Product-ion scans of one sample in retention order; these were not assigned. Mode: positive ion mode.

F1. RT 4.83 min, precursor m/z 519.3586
data:
- [519.3605, 65]
- [501.3529, 104]
- [483.3424, 87]
- [466.3352, 83]
- [465.3315, 300]
- [447.3211, 80]
- [436.3250, 276]
- [435.3219, 1000]
- [427.2548, 203]
- [397.3055, 100]
- [397.2441, 122]
- [332.1381, 62]
- [331.1360, 643]
- [262.1508, 264]

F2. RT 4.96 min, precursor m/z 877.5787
data:
- [877.5863, 1000]
- [861.5784, 11]
- [860.5783, 46]
- [859.5754, 162]
- [841.5629, 14]
- [824.5558, 33]
- [823.5537, 104]
- [794.5457, 8]
- [793.5415, 21]
- [715.5308, 7]
- [597.4203, 18]
- [427.2545, 12]
- [401.2384, 8]
- [397.3056, 12]

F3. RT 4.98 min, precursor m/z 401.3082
data:
- [401.3102, 305]
- [399.3327, 110]
- [399.2969, 938]
- [399.2336, 39]
- [382.3105, 24]
- [381.2853, 57]
- [357.3089, 25]
- [356.3103, 37]
- [355.3061, 167]
- [338.2804, 73]
- [295.1052, 30]
- [256.2108, 95]
- [255.2063, 1000]
- [255.1703, 31]

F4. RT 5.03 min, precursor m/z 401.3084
data:
- [401.3076, 172]
- [399.2966, 1000]
- [399.2346, 30]
- [385.2841, 41]
- [384.2828, 51]
- [381.2856, 63]
- [356.3080, 37]
- [355.3058, 177]
- [341.2796, 43]
- [338.2804, 41]
- [299.2772, 59]
- [281.2571, 51]
- [256.2101, 68]
- [255.2066, 584]

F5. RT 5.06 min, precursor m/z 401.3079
data:
- [401.3102, 180]
- [399.3253, 79]
- [399.2959, 1000]
- [398.2591, 266]
- [361.0858, 76]
- [355.3057, 229]
- [338.2795, 62]
- [327.2616, 62]
- [299.2762, 117]
- [298.2744, 69]
- [281.2591, 141]
- [280.1936, 72]
- [256.2088, 78]
- [255.2065, 751]

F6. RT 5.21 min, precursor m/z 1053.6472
data:
- [1053.6561, 1000]
- [1051.5741, 15]
- [1050.5800, 17]
- [1049.5928, 8]
- [1048.5597, 8]
- [1037.6469, 13]
- [1036.6460, 34]
- [1035.6440, 69]
- [1018.6334, 12]
- [1017.6306, 23]
- [838.5721, 22]
- [837.5674, 33]
- [729.5446, 8]
- [443.2494, 16]

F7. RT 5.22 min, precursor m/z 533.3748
data:
- [533.3793, 43]
- [515.3670, 65]
- [497.3575, 46]
- [480.3505, 50]
- [479.3471, 174]
- [461.3371, 42]
- [450.3403, 156]
- [449.3369, 512]
- [383.3262, 34]
- [332.1387, 100]
- [331.1361, 1000]
- [288.1305, 59]
- [263.1540, 41]
- [262.1512, 376]

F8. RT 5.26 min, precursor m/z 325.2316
data:
- [325.2343, 1000]
- [323.2298, 113]
- [310.2385, 31]
- [308.2269, 31]
- [307.2238, 71]
- [307.0964, 17]
- [302.2556, 13]
- [281.1487, 13]

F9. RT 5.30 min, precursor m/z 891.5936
data:
- [891.6023, 1000]
- [875.5952, 9]
- [874.5934, 49]
- [873.5910, 143]
- [855.5779, 16]
- [838.5719, 30]
- [837.5687, 89]
- [807.5571, 13]
- [652.3260, 24]
- [611.4364, 13]
- [583.3410, 19]
- [455.2969, 11]
- [427.2549, 10]
- [415.3272, 11]

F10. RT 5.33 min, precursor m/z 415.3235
data:
- [415.3270, 270]
- [413.3449, 53]
- [413.3119, 386]
- [412.3419, 25]
- [397.3164, 25]
- [395.2923, 29]
- [369.3206, 85]
- [352.2959, 48]
- [271.2292, 24]
- [270.2247, 92]
- [269.2220, 1000]
- [252.2690, 24]
- [244.2467, 52]
- [243.2423, 355]

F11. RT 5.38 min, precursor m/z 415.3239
data:
- [415.3249, 357]
- [413.3449, 94]
- [413.3126, 1000]
- [412.3349, 357]
- [411.3304, 131]
- [398.2995, 72]
- [397.2683, 75]
- [395.3040, 128]
- [369.3164, 132]
- [355.2741, 90]
- [353.2891, 70]
- [269.2219, 921]
- [244.2461, 142]
- [243.2422, 331]

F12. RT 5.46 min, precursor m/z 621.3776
data:
- [621.3832, 1000]
- [617.4206, 12]
- [522.3685, 14]
- [521.3672, 64]
- [492.2552, 23]
- [426.0045, 8]
- [423.2214, 12]
- [422.2998, 13]
- [421.2677, 25]
- [407.1646, 8]
- [391.1395, 8]
- [362.0589, 18]
- [341.0915, 11]
- [321.2520, 11]

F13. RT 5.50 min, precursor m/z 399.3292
data:
- [399.3330, 1000]
- [397.3160, 34]
- [397.2552, 45]
- [396.2924, 8]
- [383.3096, 19]
- [382.3059, 121]
- [381.3201, 14]
- [341.2870, 21]
- [340.2840, 98]
- [339.2996, 22]
- [336.3002, 7]
- [297.2025, 8]
- [296.2943, 7]
- [270.2427, 5]

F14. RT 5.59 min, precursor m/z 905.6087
data:
- [905.6166, 1000]
- [888.6087, 49]
- [887.6049, 134]
- [869.5894, 20]
- [852.5870, 36]
- [851.5831, 71]
- [521.2924, 55]
- [515.3976, 69]
- [514.3957, 216]
- [411.2689, 24]
- [401.2387, 18]
- [329.1822, 24]
- [315.1654, 21]
- [260.1967, 22]

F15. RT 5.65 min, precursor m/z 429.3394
data:
- [429.3427, 345]
- [427.3637, 46]
- [426.3456, 26]
- [411.3279, 35]
- [366.3085, 24]
- [342.2767, 22]
- [341.2804, 63]
- [298.2704, 28]
- [285.2428, 39]
- [284.2392, 90]
- [283.2383, 711]
- [280.2632, 25]
- [258.2625, 115]
- [257.2584, 1000]

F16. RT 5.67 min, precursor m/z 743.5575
data:
- [743.5641, 604]
- [584.4091, 144]
- [583.4064, 538]
- [501.4001, 30]
- [443.2495, 36]
- [429.3433, 40]
- [411.2715, 143]
- [402.2423, 45]
- [401.2393, 350]
- [384.2937, 102]
- [383.2906, 636]
- [362.2476, 139]
- [361.2448, 1000]
- [319.2337, 32]

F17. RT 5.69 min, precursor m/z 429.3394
data:
- [429.3419, 332]
- [427.3565, 83]
- [426.3525, 105]
- [425.3470, 49]
- [411.3294, 49]
- [366.3099, 57]
- [341.2787, 45]
- [300.2639, 44]
- [286.2455, 101]
- [285.2430, 211]
- [284.2410, 135]
- [283.2383, 743]
- [258.2615, 162]
- [257.2591, 1000]

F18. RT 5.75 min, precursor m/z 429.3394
data:
- [429.3381, 261]
- [427.3258, 234]
- [426.3526, 312]
- [425.3473, 176]
- [413.2968, 94]
- [383.3292, 156]
- [313.0991, 63]
- [286.2461, 110]
- [285.2422, 438]
- [284.2412, 151]
- [283.2382, 586]
- [258.2631, 79]
- [258.0409, 73]
- [257.2589, 1000]

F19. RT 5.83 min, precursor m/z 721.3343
data:
- [541.2767, 26]
- [523.2653, 29]
- [387.2741, 41]
- [379.2241, 21]
- [369.2631, 47]
- [336.0773, 80]
- [335.0741, 1000]
- [300.2612, 66]
- [299.2581, 333]
- [261.0374, 162]

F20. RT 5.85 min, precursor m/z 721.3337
data:
- [541.2755, 59]
- [523.2659, 42]
- [387.2738, 48]
- [379.2241, 34]
- [377.2408, 63]
- [369.2625, 49]
- [365.2407, 57]
- [336.0772, 90]
- [335.0737, 1000]
- [300.2616, 124]
- [299.2578, 638]
- [261.0367, 180]

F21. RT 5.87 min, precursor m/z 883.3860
data:
- [542.2799, 27]
- [541.2770, 179]
- [523.2664, 48]
- [387.2740, 65]
- [369.2636, 25]
- [336.0774, 57]
- [335.0740, 1000]
- [300.2616, 51]
- [299.2582, 383]
- [261.0369, 58]

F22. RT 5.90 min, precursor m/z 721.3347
data:
- [542.2795, 26]
- [541.2748, 82]
- [523.2656, 67]
- [387.2737, 45]
- [379.2242, 62]
- [377.2417, 36]
- [369.2628, 42]
- [365.2403, 44]
- [336.0767, 86]
- [335.0738, 850]
- [317.0634, 29]
- [300.2613, 183]
- [299.2580, 1000]
- [261.0367, 152]

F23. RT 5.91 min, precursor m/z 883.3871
data:
- [542.2792, 37]
- [541.2770, 219]
- [523.2665, 61]
- [387.2737, 56]
- [379.2238, 20]
- [369.2628, 29]
- [336.0772, 51]
- [335.0740, 1000]
- [300.2617, 63]
- [299.2582, 449]
- [261.0370, 71]

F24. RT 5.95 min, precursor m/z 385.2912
data:
- [385.2940, 156]
- [383.3123, 58]
- [383.2863, 81]
- [369.2712, 70]
- [367.2932, 58]
- [367.2708, 80]
- [320.2212, 97]
- [305.2835, 53]
- [284.2573, 77]
- [268.2635, 73]
- [268.1904, 65]
- [267.2321, 236]
- [250.2243, 142]
- [249.2218, 1000]

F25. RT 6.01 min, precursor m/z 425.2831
data:
- [425.2871, 1000]
- [423.2822, 34]
- [408.2797, 10]
- [407.2764, 84]
- [326.2379, 18]
- [325.2348, 153]
- [323.2666, 25]
- [307.2241, 24]

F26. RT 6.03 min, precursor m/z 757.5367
data:
- [757.5423, 40]
- [599.4274, 22]
- [598.4251, 196]
- [597.4221, 607]
- [515.4156, 30]
- [443.2498, 35]
- [402.2423, 39]
- [401.2394, 316]
- [398.3092, 113]
- [397.3061, 645]
- [362.2476, 145]
- [361.2446, 1000]

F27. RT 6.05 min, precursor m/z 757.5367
data:
- [757.5422, 39]
- [599.4268, 21]
- [598.4249, 201]
- [597.4218, 589]
- [515.4160, 29]
- [443.2497, 35]
- [402.2419, 38]
- [401.2392, 322]
- [398.3090, 107]
- [397.3060, 646]
- [362.2476, 137]
- [361.2446, 1000]

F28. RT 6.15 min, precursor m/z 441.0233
data:
- [394.0493, 75]
- [364.0560, 153]
- [363.0607, 98]
- [362.0592, 547]
- [361.0517, 184]
- [329.0812, 74]
- [316.0302, 73]
- [315.0667, 100]
- [283.0913, 73]
- [282.0869, 312]
- [261.0474, 213]
- [260.0414, 130]
- [259.0501, 1000]
- [258.0426, 638]

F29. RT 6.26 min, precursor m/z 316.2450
data:
- [300.2461, 33]
- [299.2401, 242]
- [298.2378, 1000]
- [297.0956, 21]
- [280.1984, 23]
- [269.2238, 23]
- [256.2629, 50]
- [255.2124, 27]
- [254.2116, 35]
- [253.2358, 74]
- [252.2322, 574]
- [252.1596, 23]

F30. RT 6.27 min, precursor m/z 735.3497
data:
- [423.2346, 23]
- [401.2893, 31]
- [383.2797, 59]
- [380.2595, 30]
- [379.2565, 169]
- [336.0774, 85]
- [335.0741, 1000]
- [314.2770, 40]
- [313.2738, 155]
- [261.0370, 172]

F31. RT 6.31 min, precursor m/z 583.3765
data:
- [397.2799, 140]
- [383.2884, 97]
- [370.2872, 46]
- [369.2851, 118]
- [341.1456, 74]
- [324.1190, 46]
- [315.1663, 109]
- [299.1424, 55]
- [298.1583, 81]
- [298.1395, 274]
- [297.1561, 682]
- [287.2520, 193]
- [286.2491, 1000]
- [252.0984, 39]

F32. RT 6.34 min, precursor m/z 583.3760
data:
- [398.2816, 49]
- [397.2805, 113]
- [383.2878, 35]
- [369.2865, 95]
- [341.1450, 51]
- [315.1669, 107]
- [299.1432, 41]
- [298.1572, 75]
- [298.1399, 234]
- [297.1555, 513]
- [295.1034, 45]
- [287.2519, 131]
- [286.2487, 1000]
- [252.0971, 47]

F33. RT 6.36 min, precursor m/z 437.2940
data:
- [437.2983, 1000]
- [422.2961, 18]
- [421.2914, 73]
- [419.3254, 24]
- [338.2853, 70]
- [337.2824, 489]
- [321.2394, 60]
- [277.2502, 14]

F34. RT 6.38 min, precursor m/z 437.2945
data:
- [437.2986, 1000]
- [421.2914, 29]
- [419.3257, 11]
- [338.2856, 57]
- [337.2824, 481]
- [321.2399, 23]

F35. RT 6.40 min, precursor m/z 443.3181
data:
- [441.3089, 214]
- [440.3054, 1000]
- [439.3023, 968]
- [396.0045, 180]
- [394.0070, 396]
- [365.0401, 295]
- [363.0430, 731]
- [329.0558, 171]
- [298.2471, 159]
- [290.0148, 226]
- [285.0660, 442]
- [260.0404, 204]
- [259.0493, 512]
- [258.0428, 800]

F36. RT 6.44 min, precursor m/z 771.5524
data:
- [771.5581, 39]
- [613.4427, 25]
- [612.4405, 165]
- [611.4379, 557]
- [529.4318, 33]
- [443.2496, 36]
- [412.3250, 99]
- [411.3219, 557]
- [402.2423, 34]
- [401.2394, 264]
- [362.2475, 116]
- [361.2448, 1000]

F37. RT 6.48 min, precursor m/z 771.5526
data:
- [771.5593, 40]
- [613.4437, 26]
- [612.4406, 156]
- [611.4378, 556]
- [529.4316, 31]
- [443.2500, 35]
- [412.3252, 98]
- [411.3219, 519]
- [402.2426, 38]
- [401.2394, 252]
- [362.2479, 118]
- [361.2449, 1000]

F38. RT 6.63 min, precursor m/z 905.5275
data:
- [704.4412, 207]
- [703.4371, 764]
- [634.4055, 65]
- [633.4044, 286]
- [632.4008, 1000]
- [504.2088, 73]
- [470.3415, 108]
- [469.3376, 409]
- [451.3279, 97]
- [435.2224, 131]
- [427.2549, 61]
- [364.1861, 57]
- [335.0732, 233]
- [274.1397, 131]

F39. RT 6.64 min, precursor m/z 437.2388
data:
- [435.3177, 72]
- [435.2814, 69]
- [421.2926, 101]
- [420.2480, 93]
- [340.2532, 76]
- [339.2505, 432]
- [338.2867, 181]
- [337.2820, 1000]
- [321.2391, 106]
- [270.2265, 61]
- [269.2223, 385]
- [263.2375, 85]
- [255.0031, 52]
- [252.0603, 63]

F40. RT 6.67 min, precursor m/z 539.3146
data:
- [539.3192, 1000]
- [537.3699, 21]
- [537.3378, 19]
- [536.3654, 43]
- [536.3321, 32]
- [535.3461, 17]
- [522.4144, 26]
- [521.3036, 19]
- [504.4062, 18]
- [439.2660, 108]
- [351.1277, 42]
- [339.2144, 79]
- [299.2582, 21]
- [282.1438, 34]

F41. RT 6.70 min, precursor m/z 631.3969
data:
- [412.3250, 225]
- [411.3217, 1000]
- [400.1465, 191]
- [382.1352, 51]
- [374.1656, 45]
- [355.2770, 50]
- [354.2746, 169]
- [331.1606, 169]
- [327.2823, 42]
- [326.2800, 155]
- [312.2895, 36]
- [301.1393, 67]
- [278.1349, 49]
- [260.1237, 142]

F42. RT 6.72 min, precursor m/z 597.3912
data:
- [594.4265, 76]
- [593.4250, 146]
- [593.3290, 113]
- [411.2971, 137]
- [397.3066, 123]
- [383.2986, 68]
- [341.1452, 79]
- [340.2925, 49]
- [315.1667, 137]
- [301.2679, 165]
- [300.2639, 1000]
- [298.1565, 86]
- [298.1395, 214]
- [297.1557, 456]

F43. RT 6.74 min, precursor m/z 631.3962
data:
- [412.3250, 258]
- [411.3213, 1000]
- [400.1454, 201]
- [382.1352, 79]
- [374.1665, 50]
- [355.2801, 46]
- [354.2751, 270]
- [331.1610, 166]
- [327.2838, 55]
- [326.2798, 185]
- [312.2885, 76]
- [301.1391, 96]
- [278.1342, 90]
- [260.1243, 167]

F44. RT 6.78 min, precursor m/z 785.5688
data:
- [785.5723, 50]
- [627.4594, 25]
- [626.4557, 156]
- [625.4534, 512]
- [543.4477, 26]
- [443.2488, 42]
- [426.3398, 102]
- [425.3375, 531]
- [402.2428, 36]
- [401.2393, 237]
- [363.2495, 21]
- [362.2474, 119]
- [361.2448, 1000]

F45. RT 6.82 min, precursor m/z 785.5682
data:
- [785.5743, 44]
- [626.4559, 171]
- [625.4536, 511]
- [452.3167, 41]
- [451.3144, 103]
- [443.2509, 49]
- [426.3412, 132]
- [425.3377, 546]
- [402.2416, 35]
- [401.2388, 227]
- [397.2128, 38]
- [362.2480, 183]
- [361.2451, 1000]
- [299.2574, 45]

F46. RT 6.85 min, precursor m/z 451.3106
data:
- [451.3146, 516]
- [449.2879, 1000]
- [352.3014, 34]
- [351.2985, 224]

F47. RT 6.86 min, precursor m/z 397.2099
data:
- [397.2132, 1000]
- [395.3533, 35]
- [395.2862, 21]
- [394.3467, 155]
- [394.2745, 58]
- [383.3062, 34]
- [355.2013, 130]
- [324.3256, 86]
- [323.2406, 24]
- [309.1979, 45]
- [296.2957, 50]
- [277.2106, 20]
- [271.1542, 102]
- [268.1706, 21]

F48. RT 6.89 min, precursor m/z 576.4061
data:
- [576.4092, 202]
- [560.3852, 311]
- [559.3831, 714]
- [448.2619, 183]
- [447.2581, 656]
- [403.2316, 110]
- [359.2064, 104]
- [321.2421, 200]
- [313.2740, 101]
- [303.2310, 63]
- [278.2192, 210]
- [277.2161, 1000]
- [275.2359, 55]
- [259.2057, 75]

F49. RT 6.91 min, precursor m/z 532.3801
data:
- [532.3829, 136]
- [516.3607, 212]
- [515.3585, 589]
- [404.2352, 199]
- [403.2318, 1000]
- [390.2718, 67]
- [359.2064, 89]
- [326.2818, 105]
- [322.2463, 75]
- [321.2427, 248]
- [315.1804, 116]
- [278.2194, 250]
- [277.2164, 948]
- [259.2063, 62]

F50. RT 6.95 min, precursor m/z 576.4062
data:
- [560.3879, 317]
- [559.3837, 595]
- [448.2606, 113]
- [447.2591, 625]
- [393.1731, 79]
- [359.2045, 93]
- [326.2805, 88]
- [324.1888, 141]
- [322.2455, 75]
- [321.2427, 256]
- [313.2739, 202]
- [283.2630, 88]
- [278.2188, 235]
- [277.2165, 1000]

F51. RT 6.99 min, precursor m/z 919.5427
data:
- [729.3605, 66]
- [719.4612, 91]
- [718.4564, 305]
- [717.4543, 850]
- [660.3774, 90]
- [647.4207, 298]
- [646.4168, 1000]
- [504.2077, 94]
- [484.3563, 121]
- [483.3530, 379]
- [465.3415, 124]
- [435.2227, 122]
- [348.1910, 65]
- [274.1393, 151]

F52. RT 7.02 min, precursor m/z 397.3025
data:
- [395.3495, 169]
- [395.2773, 80]
- [394.3461, 311]
- [364.0574, 113]
- [362.0598, 296]
- [347.0296, 45]
- [296.2953, 48]
- [291.0241, 67]
- [284.0584, 59]
- [262.0515, 80]
- [261.0479, 334]
- [260.0412, 249]
- [259.0504, 1000]
- [258.0429, 681]

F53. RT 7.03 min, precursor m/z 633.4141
data:
- [633.4195, 1000]
- [631.4369, 32]
- [412.1814, 72]
- [411.3217, 20]
- [343.1974, 42]
- [341.2617, 18]
- [340.2597, 142]
- [319.2338, 18]
- [319.1651, 23]
- [313.2668, 37]
- [312.2643, 101]
- [290.1698, 22]
- [273.1629, 24]
- [272.1603, 41]

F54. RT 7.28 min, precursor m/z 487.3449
data:
- [485.2938, 41]
- [483.3017, 21]
- [483.2847, 22]
- [468.0575, 30]
- [359.2034, 30]
- [357.2580, 22]
- [356.2546, 66]
- [354.3082, 58]
- [338.2423, 51]
- [329.2630, 159]
- [328.2593, 1000]
- [277.2169, 31]
- [270.1089, 20]
- [269.2218, 94]

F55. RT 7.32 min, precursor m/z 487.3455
data:
- [485.2857, 46]
- [484.2833, 50]
- [483.2847, 48]
- [433.2032, 77]
- [356.2524, 144]
- [355.3176, 58]
- [354.3123, 129]
- [329.2622, 122]
- [328.2591, 1000]
- [328.0742, 51]
- [319.2288, 46]
- [286.2468, 90]
- [270.2220, 59]
- [269.2239, 95]

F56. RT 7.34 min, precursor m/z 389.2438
data:
- [387.2721, 163]
- [386.3003, 143]
- [347.2349, 751]
- [345.2188, 204]
- [344.2174, 576]
- [333.2877, 176]
- [329.2241, 171]
- [326.2688, 457]
- [306.2373, 388]
- [301.2296, 433]
- [285.2245, 229]
- [284.2047, 433]
- [270.2434, 151]
- [260.2049, 1000]

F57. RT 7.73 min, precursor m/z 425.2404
data:
- [425.2444, 1000]
- [422.3069, 9]
- [384.2379, 18]
- [383.2341, 69]
- [366.1969, 20]
- [365.1929, 125]
- [361.0503, 10]
- [360.0472, 32]
- [343.1306, 8]
- [337.2278, 42]
- [324.3263, 25]
- [316.0566, 30]
- [296.2010, 15]
- [281.1356, 32]

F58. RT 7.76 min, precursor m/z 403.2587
data:
- [401.2859, 155]
- [400.3115, 132]
- [361.2530, 328]
- [358.2329, 251]
- [343.2415, 107]
- [340.2841, 237]
- [315.2456, 238]
- [311.2960, 210]
- [299.2227, 154]
- [298.2193, 295]
- [283.2632, 261]
- [276.2176, 83]
- [275.2242, 196]
- [274.2196, 1000]

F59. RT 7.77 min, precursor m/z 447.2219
data:
- [447.2256, 1000]
- [445.3126, 42]
- [445.2971, 28]
- [444.3651, 24]
- [444.3363, 76]
- [443.3348, 151]
- [381.2752, 25]
- [350.3019, 23]
- [341.2093, 25]
- [328.1660, 24]
- [327.0011, 31]
- [318.1838, 74]
- [284.2364, 26]
- [283.2404, 23]

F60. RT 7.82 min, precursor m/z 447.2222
data:
- [447.2255, 1000]
- [445.3387, 49]
- [445.3125, 66]
- [444.3369, 93]
- [444.2937, 39]
- [443.3344, 264]
- [440.3066, 32]
- [433.3055, 34]
- [391.3603, 33]
- [380.2756, 46]
- [319.2350, 36]
- [318.1834, 137]
- [297.0300, 37]

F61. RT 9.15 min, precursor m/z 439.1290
data:
- [439.1322, 855]
- [437.4913, 87]
- [436.3079, 64]
- [384.0545, 95]
- [382.0615, 182]
- [371.1619, 140]
- [355.1517, 75]
- [340.3215, 78]
- [326.3033, 101]
- [303.1742, 185]
- [302.1713, 1000]
- [297.1595, 266]
- [285.0266, 224]
- [267.0183, 150]

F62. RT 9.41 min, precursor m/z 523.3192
data:
- [523.3236, 1000]
- [465.3110, 20]
- [464.3055, 176]
- [463.3025, 515]
- [404.2818, 26]
- [403.2795, 82]
- [382.3022, 33]
- [381.2999, 46]
- [374.3048, 18]
- [371.1618, 23]
- [366.2701, 39]
- [365.2658, 111]
- [343.1946, 15]
- [302.1687, 26]

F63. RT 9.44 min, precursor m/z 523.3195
data:
- [523.3239, 1000]
- [521.3422, 32]
- [465.3054, 30]
- [464.3058, 236]
- [463.3024, 573]
- [403.2812, 62]
- [382.3055, 34]
- [381.2996, 81]
- [371.1611, 32]
- [366.2690, 40]
- [365.2662, 135]
- [363.2492, 23]
- [316.1858, 60]
- [302.1714, 24]

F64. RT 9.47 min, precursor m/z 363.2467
data:
- [363.2501, 1000]
- [361.1494, 45]
- [360.3638, 78]
- [360.2301, 35]
- [302.1706, 36]
- [251.1260, 346]

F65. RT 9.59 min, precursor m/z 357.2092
data:
- [355.2813, 1000]
- [355.1541, 49]
- [355.1263, 45]
- [354.4067, 46]
- [354.3146, 65]
- [317.1878, 68]
- [316.1843, 409]
- [312.2441, 46]
- [300.1677, 42]

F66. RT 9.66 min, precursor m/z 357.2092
data:
- [355.2820, 1000]
- [355.1506, 84]
- [354.2274, 56]
- [316.1867, 196]
- [301.2517, 53]
- [276.2307, 56]

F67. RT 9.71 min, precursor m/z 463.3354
data:
- [463.3394, 1000]
- [461.3218, 17]
- [460.3309, 6]
- [459.3832, 6]
- [459.3310, 11]
- [407.2585, 7]
- [385.2922, 7]
- [364.2542, 7]
- [363.2497, 35]
- [351.2157, 11]
- [338.2383, 37]
- [337.2351, 252]
- [316.1877, 11]
- [256.9612, 6]

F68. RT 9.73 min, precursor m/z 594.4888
data:
- [592.6689, 171]
- [591.4029, 301]
- [578.4717, 246]
- [577.4651, 720]
- [478.0834, 206]
- [383.3494, 149]
- [357.2125, 725]
- [340.3301, 194]
- [339.3259, 329]
- [328.2038, 225]
- [327.2029, 668]
- [316.1861, 1000]
- [283.2635, 284]
- [256.9633, 187]

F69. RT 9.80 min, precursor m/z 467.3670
data:
- [467.3712, 1000]
- [465.4251, 7]
- [465.3484, 37]
- [465.2325, 6]
- [464.3429, 99]
- [464.3056, 13]
- [463.3389, 206]
- [463.3038, 8]
- [351.2128, 14]
- [338.2388, 6]
- [337.2357, 21]
- [332.1614, 5]
- [316.1866, 56]
- [283.2626, 6]

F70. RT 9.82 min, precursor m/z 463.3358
data:
- [463.3401, 1000]
- [461.3694, 7]
- [461.3387, 6]
- [461.2744, 5]
- [459.3260, 12]
- [399.2735, 6]
- [363.2495, 6]
- [352.2167, 14]
- [351.2145, 35]
- [338.2379, 7]
- [337.2364, 15]
- [329.0015, 5]
- [316.1852, 10]
- [252.0300, 5]

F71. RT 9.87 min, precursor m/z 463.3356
data:
- [463.3396, 1000]
- [460.3317, 8]
- [459.3316, 12]
- [352.2162, 12]
- [351.2146, 59]
- [256.9621, 5]

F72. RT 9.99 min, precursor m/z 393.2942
data:
- [393.2976, 1000]
- [390.3157, 9]
- [390.2545, 28]
- [390.0092, 8]
- [324.3254, 8]
- [322.2537, 10]
- [293.2568, 9]
- [282.1749, 19]
- [281.1729, 50]

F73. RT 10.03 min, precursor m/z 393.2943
data:
- [393.2977, 1000]
- [391.2569, 20]
- [390.3152, 29]
- [390.2544, 82]
- [323.2535, 25]
- [322.2527, 24]
- [293.2555, 41]
- [281.1728, 59]

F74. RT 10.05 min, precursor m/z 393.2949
data:
- [393.2982, 1000]
- [391.2998, 30]
- [391.2556, 53]
- [391.1920, 27]
- [391.1683, 40]
- [390.3171, 47]
- [390.2548, 94]
- [378.3159, 33]
- [323.2595, 38]
- [322.2521, 38]
- [311.0523, 32]
- [293.2581, 56]
- [281.1724, 52]
- [267.0981, 24]

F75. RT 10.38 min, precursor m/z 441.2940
data:
- [441.2971, 1000]
- [439.3377, 54]
- [439.3015, 154]
- [438.4141, 15]
- [437.2339, 16]
- [399.2671, 18]
- [371.2283, 55]
- [341.1600, 23]
- [335.9987, 17]
- [330.2015, 53]
- [321.2400, 18]
- [316.1592, 39]
- [315.1568, 111]
- [311.2935, 15]

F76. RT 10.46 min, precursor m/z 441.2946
data:
- [441.2977, 1000]
- [439.4094, 10]
- [439.3764, 12]
- [439.3026, 110]
- [438.3174, 13]
- [437.3967, 20]
- [371.2266, 10]
- [332.2015, 12]
- [330.2025, 22]
- [326.0371, 11]
- [316.1863, 12]
- [316.1614, 20]
- [315.1572, 88]
- [275.1084, 10]

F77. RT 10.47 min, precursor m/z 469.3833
data:
- [469.3867, 1000]
- [467.4187, 7]
- [467.3731, 22]
- [466.5336, 12]
- [450.4738, 7]
- [441.2763, 7]
- [399.1754, 12]
- [355.3379, 7]
- [354.3365, 9]
- [332.2057, 12]
- [331.2050, 66]
- [330.2016, 278]
- [294.3158, 7]
- [283.1727, 7]

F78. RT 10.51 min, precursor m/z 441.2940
data:
- [441.2975, 1000]
- [439.4095, 21]
- [439.3380, 50]
- [439.3031, 157]
- [438.2335, 14]
- [437.3968, 13]
- [375.2692, 13]
- [372.1661, 13]
- [371.1614, 19]
- [330.2006, 60]
- [321.2404, 19]
- [316.1595, 18]
- [315.1569, 75]
- [302.1683, 13]

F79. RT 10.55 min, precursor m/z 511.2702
data:
- [511.2744, 120]
- [509.4535, 147]
- [508.3324, 68]
- [507.3280, 133]
- [500.2526, 60]
- [498.2542, 124]
- [490.2572, 133]
- [489.2613, 112]
- [488.2584, 414]
- [473.2497, 110]
- [472.2467, 440]
- [471.2510, 348]
- [470.2480, 1000]
- [406.3105, 77]

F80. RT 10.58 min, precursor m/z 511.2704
data:
- [511.2751, 101]
- [509.4527, 110]
- [508.3330, 58]
- [507.3312, 155]
- [498.2544, 114]
- [490.2567, 103]
- [489.2613, 85]
- [488.2585, 367]
- [473.2486, 115]
- [472.2469, 378]
- [471.2501, 264]
- [470.2477, 1000]
- [406.3087, 71]
- [299.9978, 91]

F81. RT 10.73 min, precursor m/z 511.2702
data:
- [511.2751, 86]
- [507.3284, 52]
- [498.2540, 111]
- [490.2578, 100]
- [489.2616, 96]
- [488.2590, 308]
- [473.2493, 92]
- [472.2467, 351]
- [471.2516, 277]
- [470.2484, 1000]
- [406.3109, 57]
- [318.0079, 103]
- [301.9953, 66]
- [299.9973, 151]

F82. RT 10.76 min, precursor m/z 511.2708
data:
- [511.2745, 94]
- [507.3294, 74]
- [498.2544, 104]
- [490.2574, 103]
- [489.2619, 91]
- [488.2589, 311]
- [473.2499, 80]
- [472.2473, 371]
- [471.2513, 307]
- [470.2488, 1000]
- [320.0052, 58]
- [318.0085, 146]
- [301.9946, 99]
- [299.9978, 214]

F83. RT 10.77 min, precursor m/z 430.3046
data:
- [430.3089, 1000]
- [428.3239, 14]
- [428.2359, 7]
- [427.3385, 38]
- [427.3065, 31]
- [427.2676, 8]
- [427.2429, 7]
- [426.3650, 6]
- [377.2305, 7]
- [374.2424, 11]
- [360.2243, 33]
- [359.2220, 73]
- [315.2143, 9]
- [311.2934, 37]

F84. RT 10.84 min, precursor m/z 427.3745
data:
- [425.3594, 498]
- [425.2885, 1000]
- [424.2660, 91]
- [424.2047, 67]
- [385.0656, 85]
- [360.2275, 67]
- [359.2186, 166]
- [330.1924, 81]
- [311.2909, 97]
- [307.2262, 89]

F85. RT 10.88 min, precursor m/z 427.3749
data:
- [425.3593, 517]
- [425.2882, 1000]
- [424.3903, 56]
- [424.3140, 79]
- [424.2804, 86]
- [359.2209, 58]
- [322.9674, 74]
- [320.2320, 58]
- [314.2148, 58]
- [311.2950, 94]
- [307.2276, 54]
- [283.2612, 54]

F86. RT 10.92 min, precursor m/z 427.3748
data:
- [427.3695, 69]
- [425.3983, 66]
- [425.3600, 604]
- [425.2878, 1000]
- [425.1994, 63]
- [424.3929, 90]
- [424.2972, 68]
- [398.3796, 95]
- [385.0677, 62]
- [383.0670, 71]
- [359.2202, 73]
- [316.1541, 58]
- [296.2013, 54]

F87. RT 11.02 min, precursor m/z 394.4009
data:
- [394.4046, 1000]
- [323.2583, 45]
- [322.2535, 113]

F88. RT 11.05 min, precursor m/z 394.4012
data:
- [394.4047, 1000]
- [392.3302, 36]
- [392.2859, 15]
- [391.2564, 14]
- [330.2003, 26]
- [323.2576, 87]
- [322.2534, 181]

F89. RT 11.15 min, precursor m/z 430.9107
data:
- [429.3194, 1000]
- [428.3357, 42]
- [428.3018, 28]
- [428.2204, 26]
- [427.3383, 65]
- [427.3128, 26]
- [387.0744, 26]
- [359.2180, 29]
- [348.0804, 28]
- [311.2956, 60]
- [309.2780, 43]
- [295.2214, 41]
- [294.9378, 30]

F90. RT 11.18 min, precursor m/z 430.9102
data:
- [429.3181, 1000]
- [429.2805, 81]
- [428.3078, 39]
- [427.3398, 59]
- [427.3019, 36]
- [427.2036, 29]
- [396.9491, 33]
- [394.2319, 28]
- [365.1036, 81]
- [312.2965, 56]
- [311.2951, 84]
- [309.2785, 54]
- [294.9391, 35]
- [248.0102, 34]

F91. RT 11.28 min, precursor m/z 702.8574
data:
- [564.5057, 38]
- [498.8993, 44]
- [455.9101, 44]
- [431.9189, 38]
- [430.9142, 319]
- [365.8802, 35]
- [363.9278, 39]
- [362.9259, 1000]
- [354.8958, 35]
- [352.8974, 38]
- [307.1380, 59]
- [306.9850, 35]
- [298.0229, 41]
- [294.9387, 233]

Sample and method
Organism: Streptomyces sp. S29 and Botrytis cinerea
Mass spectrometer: Bruker maXis II
Preparation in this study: Sec-butanol extracts of ISP2 cultures, desferrioxamine-rich fractions, LC-MS on a Bruker maXis II.
Medium: ISP2
Treatment: co-culture with Botrytis cinerea
Project: Lupine rhizosphere culture collection - Streptomyces sp. S29 coculture dataset
Tags: Streptomyces, Actinobacteria, Coculture, siderophores
